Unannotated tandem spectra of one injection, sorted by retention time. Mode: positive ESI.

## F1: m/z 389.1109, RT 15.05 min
{"peaks": [[123.049, 9], [148.951, 6], [223.136, 9], [231.070, 6], [232.106, 10], [265.246, 6], [275.048, 8], [297.136, 8], [303.193, 7], [306.193, 10], [311.258, 6], [326.276, 6], [329.007, 9], [331.053, 19], [333.174, 7], [345.137, 11], [347.105, 6], [353.016, 6], [357.318, 11], [371.342, 100], [372.363, 18], [374.410, 7]]}

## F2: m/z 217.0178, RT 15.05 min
{"peaks": [[111.044, 20], [135.079, 6], [147.080, 7], [149.059, 6], [155.070, 59], [155.920, 3], [159.080, 5], [161.095, 13], [170.859, 3], [173.081, 44], [175.111, 10], [189.091, 16], [189.126, 7], [199.097, 11], [217.018, 100]]}

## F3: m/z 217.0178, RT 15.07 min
{"peaks": [[111.064, 7], [129.115, 10], [147.146, 4], [155.089, 55], [157.016, 48], [157.931, 14], [161.070, 20], [170.132, 6], [173.066, 55], [174.018, 5], [189.100, 5], [199.140, 100], [200.098, 4]]}

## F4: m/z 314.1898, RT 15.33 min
{"peaks": [[123.104, 6], [139.162, 7], [149.031, 5], [194.239, 5], [216.166, 5], [219.060, 19], [227.161, 4], [229.002, 7], [240.260, 6], [255.223, 6], [256.051, 11], [258.198, 4], [271.202, 6], [272.179, 6], [278.264, 4], [279.250, 14], [296.336, 100], [297.299, 89]]}

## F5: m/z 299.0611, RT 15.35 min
{"peaks": [[128.844, 8], [155.156, 5], [182.188, 12], [183.221, 9], [199.048, 9], [206.149, 8], [207.216, 8], [215.046, 5], [219.141, 7], [220.121, 68], [221.082, 100], [239.057, 11], [245.264, 5], [257.150, 5], [263.204, 16], [264.242, 7], [271.289, 16], [281.216, 38], [282.250, 32], [283.095, 32]]}

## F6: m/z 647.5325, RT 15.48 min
{"peaks": [[508.426, 51], [509.393, 6], [526.661, 10], [535.442, 100], [536.464, 21], [563.441, 12], [564.612, 6], [573.555, 6], [590.412, 6], [600.567, 21], [601.681, 4], [629.535, 12]]}

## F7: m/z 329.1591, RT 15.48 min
{"peaks": [[98.984, 100], [117.090, 6], [128.953, 21], [178.965, 8], [187.111, 42], [191.909, 7], [209.095, 24], [226.886, 51], [245.113, 7], [268.263, 40], [300.020, 7]]}

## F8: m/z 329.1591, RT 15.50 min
{"peaks": [[137.033, 5], [175.050, 18], [187.111, 19], [197.084, 5], [207.131, 7], [209.069, 12], [213.023, 9], [217.057, 12], [227.206, 5], [244.955, 8], [250.984, 31], [253.082, 77], [255.096, 7], [259.201, 5], [268.309, 23], [269.180, 26], [273.078, 100], [279.098, 7], [283.355, 6], [287.095, 7], [311.212, 42], [312.227, 8]]}

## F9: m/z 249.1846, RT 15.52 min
{"peaks": [[109.066, 25], [124.115, 4], [133.114, 4], [135.033, 9], [137.115, 17], [149.027, 11], [151.034, 8], [161.128, 27], [163.195, 23], [165.046, 8], [171.095, 5], [173.020, 4], [175.157, 20], [176.173, 25], [177.186, 11], [179.108, 13], [191.142, 21], [193.136, 48], [204.979, 9], [207.150, 23], [222.930, 4], [231.158, 100]]}

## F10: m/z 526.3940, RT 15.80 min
{"peaks": [[227.110, 8], [385.232, 100], [508.276, 17], [509.367, 68], [526.399, 4]]}

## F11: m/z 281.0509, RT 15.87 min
{"peaks": [[109.124, 5], [123.070, 10], [137.116, 5], [139.101, 5], [149.107, 4], [151.047, 9], [155.095, 6], [161.045, 8], [163.186, 5], [207.138, 4], [211.178, 5], [223.152, 10], [225.154, 4], [235.173, 10], [239.172, 8], [245.240, 37], [263.190, 100], [264.173, 17]]}

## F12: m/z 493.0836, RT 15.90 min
{"peaks": [[92.920, 6], [119.049, 100], [128.953, 10], [153.883, 6], [260.133, 7], [306.820, 5], [313.899, 6], [340.005, 13], [420.748, 5]]}

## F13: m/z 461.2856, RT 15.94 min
{"peaks": [[149.039, 5], [155.120, 10], [197.254, 7], [317.216, 5], [321.342, 5], [339.263, 10], [345.304, 11], [360.413, 5], [361.323, 6], [374.281, 14], [375.666, 9], [377.091, 7], [385.306, 8], [387.356, 18], [401.308, 20], [403.230, 10], [405.340, 15], [418.254, 10], [425.222, 11], [433.348, 6], [443.307, 100], [444.395, 37]]}

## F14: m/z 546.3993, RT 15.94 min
{"peaks": [[121.064, 54], [124.937, 16], [128.954, 14], [133.086, 100], [147.080, 16], [165.091, 49], [167.980, 85], [177.111, 9], [184.074, 40], [185.076, 11], [185.990, 42], [186.078, 10], [207.049, 7], [207.997, 27], [209.117, 20], [247.205, 77], [291.232, 89], [339.288, 20], [485.204, 61], [486.210, 9], [503.214, 37], [535.105, 7]]}

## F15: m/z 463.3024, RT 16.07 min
{"peaks": [[128.954, 23], [164.919, 10], [303.180, 16], [325.067, 11], [365.248, 8], [375.256, 21], [425.086, 11], [426.997, 13], [463.302, 100]]}

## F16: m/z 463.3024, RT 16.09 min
{"peaks": [[218.000, 8], [250.207, 5], [270.247, 11], [273.156, 6], [305.236, 5], [320.013, 6], [333.170, 6], [344.298, 7], [359.269, 5], [370.853, 6], [378.128, 12], [379.133, 14], [387.342, 6], [403.313, 14], [404.271, 11], [405.353, 100], [418.790, 17], [427.261, 5], [436.765, 6], [445.436, 67], [446.239, 77], [455.004, 66]]}

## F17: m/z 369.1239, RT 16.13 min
{"peaks": [[123.101, 4], [199.114, 4], [228.215, 4], [229.053, 6], [233.206, 6], [247.047, 7], [257.160, 4], [281.045, 11], [283.970, 4], [287.196, 7], [291.210, 27], [295.234, 6], [309.254, 5], [310.980, 6], [313.112, 20], [323.209, 4], [325.206, 5], [327.070, 100], [328.064, 14], [351.163, 52], [352.183, 9]]}

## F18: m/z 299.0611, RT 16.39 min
{"peaks": [[133.169, 7], [135.072, 18], [183.124, 7], [198.211, 5], [199.126, 14], [207.170, 5], [217.241, 10], [218.271, 5], [225.066, 8], [229.179, 5], [237.216, 9], [239.160, 23], [240.209, 10], [243.230, 9], [245.301, 9], [253.117, 14], [257.146, 9], [263.163, 19], [264.270, 17], [271.335, 19], [281.305, 100], [283.201, 75]]}

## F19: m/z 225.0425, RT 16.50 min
{"peaks": [[95.085, 5], [105.033, 14], [108.904, 11], [151.111, 4], [166.957, 100], [168.137, 4], [184.889, 11], [184.969, 7], [197.098, 4], [207.080, 4], [209.029, 42], [211.008, 7]]}

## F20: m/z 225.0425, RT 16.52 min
{"peaks": [[109.077, 4], [111.109, 7], [113.137, 6], [122.963, 6], [137.120, 11], [151.184, 11], [161.137, 5], [165.164, 8], [167.121, 13], [169.215, 7], [179.190, 11], [182.103, 6], [183.174, 13], [189.185, 21], [193.208, 4], [197.252, 7], [207.239, 100], [208.211, 12], [209.071, 72], [211.065, 21]]}

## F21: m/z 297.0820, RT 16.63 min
{"peaks": [[137.088, 4], [151.102, 5], [165.151, 4], [179.177, 5], [181.156, 5], [205.153, 6], [219.084, 31], [233.268, 7], [237.215, 4], [261.129, 16], [279.265, 72], [280.991, 100]]}

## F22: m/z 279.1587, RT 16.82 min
{"peaks": [[149.028, 24], [165.191, 4], [167.036, 5], [205.060, 100], [207.014, 4], [219.138, 7], [223.227, 22], [233.208, 9], [237.138, 6], [243.292, 10], [251.271, 6], [261.263, 63], [262.269, 8]]}

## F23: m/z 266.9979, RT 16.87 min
{"peaks": [[98.984, 6], [109.101, 5], [123.080, 4], [151.116, 4], [169.087, 10], [224.979, 100], [226.903, 5], [227.925, 19], [237.920, 13], [249.223, 6]]}

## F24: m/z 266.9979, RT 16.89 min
{"peaks": [[109.130, 6], [123.116, 9], [137.155, 8], [151.157, 10], [169.172, 8], [179.166, 5], [191.127, 5], [205.211, 4], [207.203, 9], [209.207, 9], [211.102, 24], [221.279, 6], [225.212, 7], [231.274, 12], [239.300, 6], [249.190, 100], [249.978, 4]]}

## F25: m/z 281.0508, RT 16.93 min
{"peaks": [[90.970, 1], [95.085, 2], [104.918, 1], [109.101, 2], [124.165, 1], [223.205, 1], [245.228, 1], [263.236, 3], [281.051, 100]]}

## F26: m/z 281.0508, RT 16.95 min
{"peaks": [[111.060, 6], [123.077, 6], [139.146, 5], [155.141, 5], [165.034, 10], [167.103, 4], [169.177, 6], [179.124, 9], [183.201, 5], [195.127, 5], [197.189, 6], [207.110, 6], [220.190, 6], [221.118, 11], [223.156, 18], [225.227, 5], [235.239, 10], [239.269, 7], [245.163, 24], [246.254, 9], [263.207, 100], [264.251, 16]]}

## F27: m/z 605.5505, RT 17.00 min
{"peaks": [[137.102, 3], [250.300, 2], [265.168, 17], [266.241, 2], [341.170, 7], [433.442, 2], [442.327, 3], [501.901, 2], [520.487, 5], [531.655, 6], [532.536, 2], [545.572, 3], [546.304, 4], [548.139, 2], [560.698, 2], [561.323, 3], [569.400, 2], [587.464, 11], [588.416, 26], [589.451, 4], [596.585, 7], [605.543, 100]]}

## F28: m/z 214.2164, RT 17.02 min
{"peaks": [[57.014, 1], [97.099, 6], [112.023, 5], [114.090, 16], [128.059, 2], [144.040, 6], [157.063, 5], [158.011, 33], [168.161, 9], [169.199, 30], [170.031, 7], [171.198, 5], [172.079, 5], [178.098, 3], [179.079, 4], [181.154, 1], [196.167, 14], [197.125, 11], [214.213, 100]]}

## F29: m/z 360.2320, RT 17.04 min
{"peaks": [[139.090, 4], [142.176, 5], [178.096, 8], [221.223, 4], [256.213, 8], [257.180, 5], [261.169, 7], [272.186, 12], [274.984, 15], [276.122, 6], [281.309, 5], [289.039, 8], [291.242, 5], [300.119, 11], [301.013, 9], [303.871, 6], [313.920, 5], [315.158, 18], [342.241, 36], [343.197, 9], [344.175, 11], [360.232, 100]]}

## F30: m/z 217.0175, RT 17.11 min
{"peaks": [[111.044, 12], [114.091, 5], [147.080, 3], [155.070, 61], [157.097, 5], [161.095, 3], [173.081, 44], [175.111, 8], [189.092, 5], [189.126, 3], [199.096, 8], [205.237, 3], [217.018, 100]]}

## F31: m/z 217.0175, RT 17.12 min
{"peaks": [[111.015, 4], [114.130, 5], [128.956, 10], [130.114, 12], [135.065, 7], [147.098, 5], [155.046, 67], [157.067, 66], [161.156, 7], [173.010, 83], [174.017, 4], [175.137, 16], [175.973, 6], [189.148, 11], [199.041, 100]]}

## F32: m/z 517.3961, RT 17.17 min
{"peaks": [[251.207, 10], [352.991, 14], [359.089, 9], [383.208, 12], [387.229, 8], [397.378, 10], [403.341, 12], [428.374, 8], [431.429, 100], [432.443, 32], [433.094, 13], [443.402, 9], [455.341, 11], [456.999, 14], [459.265, 27], [460.073, 12], [461.516, 31], [480.945, 9], [487.505, 44], [490.305, 8], [499.478, 56], [500.587, 54]]}

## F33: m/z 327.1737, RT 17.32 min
{"peaks": [[105.108, 6], [117.062, 6], [174.983, 6], [183.143, 5], [197.137, 5], [205.134, 15], [207.113, 25], [209.096, 7], [221.039, 5], [223.124, 9], [227.218, 4], [249.136, 28], [250.907, 100], [267.120, 17], [284.886, 5], [291.247, 5], [295.246, 4], [299.364, 5], [309.211, 74], [310.291, 16]]}

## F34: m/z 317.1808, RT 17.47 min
{"peaks": [[116.950, 51], [117.984, 85], [119.008, 33], [147.039, 8], [179.185, 8], [191.140, 7], [193.140, 8], [194.043, 11], [195.144, 8], [197.145, 14], [205.175, 24], [217.116, 8], [231.167, 11], [233.024, 9], [257.173, 12], [259.230, 21], [261.121, 19], [271.283, 25], [289.267, 23], [299.232, 100], [300.350, 9], [301.292, 10]]}

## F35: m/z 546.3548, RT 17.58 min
{"peaks": [[184.015, 100], [528.409, 74], [529.448, 59]]}

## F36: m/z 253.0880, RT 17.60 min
{"peaks": [[97.108, 5], [109.119, 7], [111.113, 9], [113.059, 9], [123.062, 14], [137.099, 12], [149.136, 5], [151.105, 13], [165.061, 8], [169.183, 10], [177.114, 8], [179.147, 12], [193.042, 20], [195.119, 14], [196.132, 5], [197.147, 7], [207.111, 32], [207.754, 6], [210.961, 36], [217.176, 15], [235.125, 100], [236.145, 7]]}

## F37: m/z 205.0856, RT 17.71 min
{"peaks": [[84.061, 10], [95.057, 49], [97.005, 12], [105.036, 15], [106.973, 9], [109.054, 26], [120.892, 51], [122.004, 15], [123.141, 13], [135.077, 100], [144.994, 10], [146.840, 8], [149.061, 96], [163.117, 58], [164.082, 42], [164.848, 5], [177.127, 34], [187.106, 96], [194.886, 7], [200.124, 13], [202.087, 8]]}

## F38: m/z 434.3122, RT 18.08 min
{"peaks": [[169.019, 27], [210.982, 33], [266.311, 27], [321.028, 23], [322.051, 38], [322.941, 100], [325.002, 23], [332.171, 15], [349.027, 24], [350.087, 23], [361.355, 15], [371.287, 22], [374.322, 21], [376.248, 33], [389.235, 11], [390.915, 19], [392.350, 14], [399.363, 21], [415.411, 11], [416.459, 74], [417.417, 70], [434.318, 86]]}

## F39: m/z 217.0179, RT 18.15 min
{"peaks": [[110.950, 2], [111.044, 12], [147.080, 3], [147.117, 3], [155.070, 47], [158.013, 2], [161.096, 5], [173.081, 36], [175.112, 5], [189.127, 3], [199.096, 7], [212.756, 3], [212.798, 2], [217.018, 100]]}

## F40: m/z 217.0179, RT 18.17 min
{"peaks": [[103.071, 4], [109.084, 5], [110.982, 12], [128.987, 14], [133.134, 8], [147.056, 14], [149.057, 4], [154.965, 95], [157.021, 35], [158.913, 13], [161.099, 10], [173.035, 100], [175.180, 36], [189.232, 15], [199.082, 71], [200.152, 11], [214.009, 5]]}

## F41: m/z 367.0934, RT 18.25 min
{"peaks": [[123.075, 5], [137.067, 5], [149.006, 5], [163.146, 6], [233.237, 6], [245.281, 7], [293.288, 15], [307.197, 11], [308.119, 5], [309.067, 93], [309.800, 5], [311.268, 7], [322.998, 6], [331.362, 13], [335.379, 5], [339.985, 31], [349.278, 100], [350.240, 5]]}

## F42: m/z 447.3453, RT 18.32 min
{"peaks": [[85.076, 13], [99.053, 17], [141.045, 55], [148.972, 12], [221.123, 28], [223.249, 9], [289.125, 100], [307.104, 36], [309.125, 28], [327.319, 6], [333.122, 8], [343.027, 8], [363.113, 6], [373.295, 5], [389.149, 17], [402.840, 8], [405.280, 7], [411.689, 7], [417.877, 6], [429.373, 49], [430.346, 25], [431.170, 59]]}

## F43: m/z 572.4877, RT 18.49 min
{"peaks": [[184.086, 6], [307.260, 5], [364.409, 14], [418.456, 8], [441.423, 4], [460.385, 100], [461.440, 28], [487.257, 6], [511.127, 5], [511.958, 5], [512.781, 7], [516.574, 6], [554.424, 10], [555.445, 10], [557.536, 87], [558.554, 41]]}

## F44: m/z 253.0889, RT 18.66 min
{"peaks": [[81.050, 4], [95.099, 6], [109.099, 8], [114.968, 6], [123.130, 10], [125.090, 12], [128.969, 8], [137.111, 8], [139.126, 5], [141.136, 6], [151.163, 12], [155.145, 6], [165.152, 7], [193.112, 23], [195.154, 24], [196.219, 7], [197.097, 5], [207.210, 13], [211.135, 39], [217.222, 6], [235.182, 100]]}

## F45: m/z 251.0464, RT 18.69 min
{"peaks": [[71.086, 5], [123.045, 15], [125.101, 5], [137.044, 5], [149.023, 7], [165.945, 5], [174.795, 14], [177.142, 7], [191.105, 13], [193.141, 5], [195.120, 6], [205.140, 7], [209.181, 5], [215.211, 15], [233.122, 100], [233.989, 8]]}

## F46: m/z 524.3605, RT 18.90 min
{"peaks": [[184.073, 100], [185.077, 28], [186.077, 19]]}

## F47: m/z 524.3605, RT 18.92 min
{"peaks": [[184.004, 83], [185.038, 27], [186.029, 22], [504.463, 5], [506.416, 100], [507.488, 6]]}

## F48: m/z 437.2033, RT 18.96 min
{"peaks": [[123.011, 7], [135.034, 4], [163.161, 4], [233.100, 6], [261.175, 5], [318.281, 4], [323.071, 5], [325.108, 10], [351.225, 5], [353.072, 10], [363.305, 19], [374.198, 4], [375.380, 5], [377.277, 27], [379.159, 9], [381.276, 5], [392.250, 39], [393.282, 8], [401.198, 11], [419.343, 100], [420.391, 27]]}

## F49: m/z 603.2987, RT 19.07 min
{"peaks": [[104.107, 47], [146.982, 5], [459.247, 100], [486.269, 8], [518.322, 41]]}

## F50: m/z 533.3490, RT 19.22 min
{"peaks": [[165.039, 22], [181.234, 21], [213.015, 13], [311.197, 13], [352.284, 19], [379.322, 15], [392.372, 66], [421.470, 13], [425.408, 21], [445.423, 12], [452.151, 12], [457.391, 21], [473.225, 38], [475.290, 30], [487.316, 53], [488.355, 20], [501.537, 13], [507.947, 12], [515.405, 100], [516.369, 39], [522.368, 14], [524.889, 46]]}

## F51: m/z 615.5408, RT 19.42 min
{"peaks": [[140.143, 23], [141.147, 4], [364.279, 1], [390.293, 1], [460.411, 4], [461.415, 6], [475.397, 2], [476.403, 10], [501.417, 1], [502.417, 7], [503.414, 11], [543.500, 1], [615.539, 100]]}

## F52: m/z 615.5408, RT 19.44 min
{"peaks": [[460.425, 5], [461.495, 8], [475.387, 5], [476.395, 29], [477.449, 8], [502.413, 23], [503.405, 100], [504.412, 19], [598.527, 12]]}

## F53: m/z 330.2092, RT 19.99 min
{"peaks": [[56.914, 13], [85.098, 23], [99.016, 22], [135.094, 16], [141.100, 46], [189.890, 13], [203.106, 18], [208.137, 14], [234.146, 21], [238.252, 20], [253.128, 36], [253.987, 13], [254.980, 29], [256.228, 29], [270.222, 89], [271.285, 20], [272.324, 15], [285.213, 31], [287.080, 13], [295.258, 20], [312.287, 100], [313.255, 95]]}

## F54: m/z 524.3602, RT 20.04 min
{"peaks": [[184.002, 18], [185.034, 11], [185.962, 7], [463.278, 14], [506.388, 100], [507.401, 5]]}

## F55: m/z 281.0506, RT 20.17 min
{"peaks": [[95.056, 10], [123.066, 8], [138.872, 6], [152.988, 6], [155.077, 9], [162.126, 5], [163.180, 6], [174.992, 5], [179.135, 14], [193.123, 6], [207.153, 6], [211.234, 6], [221.187, 13], [223.173, 14], [227.188, 4], [235.215, 6], [239.135, 5], [245.135, 24], [246.193, 28], [253.094, 6], [263.217, 100], [264.254, 73]]}

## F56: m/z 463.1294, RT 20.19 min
{"peaks": [[215.163, 11], [237.218, 6], [243.175, 8], [255.137, 9], [305.118, 7], [352.022, 7], [353.128, 7], [365.374, 12], [371.194, 12], [377.350, 8], [379.033, 16], [389.202, 14], [391.406, 7], [403.394, 29], [405.337, 36], [420.283, 11], [421.424, 7], [427.312, 31], [431.219, 9], [444.371, 11], [445.383, 100], [446.146, 95]]}

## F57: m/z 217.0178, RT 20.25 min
{"peaks": [[95.085, 2], [111.044, 11], [114.091, 5], [155.070, 45], [157.096, 3], [161.096, 3], [164.065, 2], [173.081, 33], [175.112, 3], [199.097, 7], [217.018, 100]]}

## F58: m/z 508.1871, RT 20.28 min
{"peaks": [[155.010, 25], [168.830, 4], [172.063, 4], [219.051, 4], [367.284, 100]]}

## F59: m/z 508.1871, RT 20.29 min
{"peaks": [[148.975, 8], [223.070, 9], [367.309, 100], [371.130, 14], [421.276, 60], [445.239, 26], [450.432, 6], [462.341, 12], [463.158, 29], [489.412, 4], [490.497, 21], [491.443, 5]]}

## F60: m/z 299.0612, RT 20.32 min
{"peaks": [[122.914, 87], [151.195, 98], [173.194, 100], [203.055, 98], [249.265, 95], [278.307, 93]]}

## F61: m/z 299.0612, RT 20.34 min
{"peaks": [[138.011, 10], [183.193, 8], [197.120, 7], [199.140, 11], [215.033, 11], [221.022, 8], [225.251, 9], [226.106, 8], [239.155, 23], [243.148, 12], [253.260, 16], [257.137, 12], [263.227, 13], [267.253, 34], [271.207, 19], [271.846, 7], [277.812, 7], [281.273, 100], [282.314, 14], [283.070, 18], [285.228, 8], [290.703, 6]]}

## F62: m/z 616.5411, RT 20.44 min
{"peaks": [[451.404, 4], [461.496, 7], [462.473, 10], [476.527, 22], [477.541, 27], [502.467, 9], [503.545, 60], [504.434, 100], [505.520, 10], [531.426, 5], [558.642, 4], [598.522, 8], [599.463, 13]]}

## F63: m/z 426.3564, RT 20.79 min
{"peaks": [[177.137, 6], [181.067, 8], [241.127, 10], [255.197, 14], [265.250, 11], [283.157, 9], [295.292, 5], [297.235, 27], [311.322, 9], [339.129, 6], [340.989, 7], [345.154, 8], [363.308, 9], [364.894, 5], [367.394, 67], [368.379, 10], [369.158, 6], [381.349, 100], [382.204, 11], [408.379, 36], [409.320, 21], [418.046, 12]]}

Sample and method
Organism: Homo sapiens
Mass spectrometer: LTQ Orbitrap Velos
Preparation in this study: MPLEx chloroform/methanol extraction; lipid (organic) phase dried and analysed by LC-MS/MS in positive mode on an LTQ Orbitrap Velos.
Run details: time: 0 hours; treatment: mock infection; method: lipidomics, positive mode; material: Calu-3 2B4 cells
Data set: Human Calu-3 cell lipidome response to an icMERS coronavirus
